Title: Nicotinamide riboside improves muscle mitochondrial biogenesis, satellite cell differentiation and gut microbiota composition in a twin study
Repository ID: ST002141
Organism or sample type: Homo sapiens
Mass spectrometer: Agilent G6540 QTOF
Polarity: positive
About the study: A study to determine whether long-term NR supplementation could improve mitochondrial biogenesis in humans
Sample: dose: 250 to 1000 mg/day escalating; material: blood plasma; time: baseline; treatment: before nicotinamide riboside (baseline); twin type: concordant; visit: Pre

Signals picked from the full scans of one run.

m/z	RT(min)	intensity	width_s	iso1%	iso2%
319.284	4.04	5.0e2	12	-	-
261.181	4.05	8.5e2	4	-	-
410.350	4.05	3.9e2	6	-	-
275.122	4.06	7.2e2	2	-	-
541.450	4.06	5.7e2	53	-	-
80.948	4.06	5.0e2	4	-	-
139.123	4.07	1.9e3	16	-	-
280.238	4.07	4.3e2	10	-	-
212.143	4.09	9.5e2	9	-	-
118.467	4.09	4.5e2	4	-	-
359.299	4.09	3.9e2	4	-	-
614.483	4.11	1.4e3	47	53	-
184.133	4.11	4.6e2	6	-	-
288.290	4.13	1.9e3	59	-	-
256.175	4.13	5.7e2	12	-	-
283.174	4.13	5.4e2	19	-	-
312.324	4.13	5.2e2	4	-	-
195.149	4.13	4.7e2	5	-	-
192.138	4.14	2.4e3	30	-	-
628.495	4.14	5.6e2	7	-	-
707.489	4.15	5.6e2	5	68	-
152.070	4.15	5.0e2	6	-	-
203.065	4.16	6.2e2	6	-	-
272.235	4.16	5.7e2	5	-	-
175.146	4.16	5.4e2	6	-	-
309.226	4.16	4.2e2	11	-	-
672.524	4.16	3.9e2	26	-	-
175.072	4.17	1.8e3	6	-	-
146.091	4.17	7.2e2	5	-	-
243.206	4.17	5.6e2	7	-	-
381.342	4.17	5.1e2	27	-	-
358.091	4.17	4.6e2	10	-	-
208.168	4.17	3.9e2	2	-	-
151.096	4.18	2.6e3	59	-	-
658.510	4.18	8.2e2	16	67	-
237.232	4.18	6.4e2	26	-	-
378.324	4.18	6.0e2	15	-	-
111.091	4.18	5.6e2	27	-	-
299.140	4.18	5.6e2	6	-	-
175.142	4.18	4.6e2	5	-	-
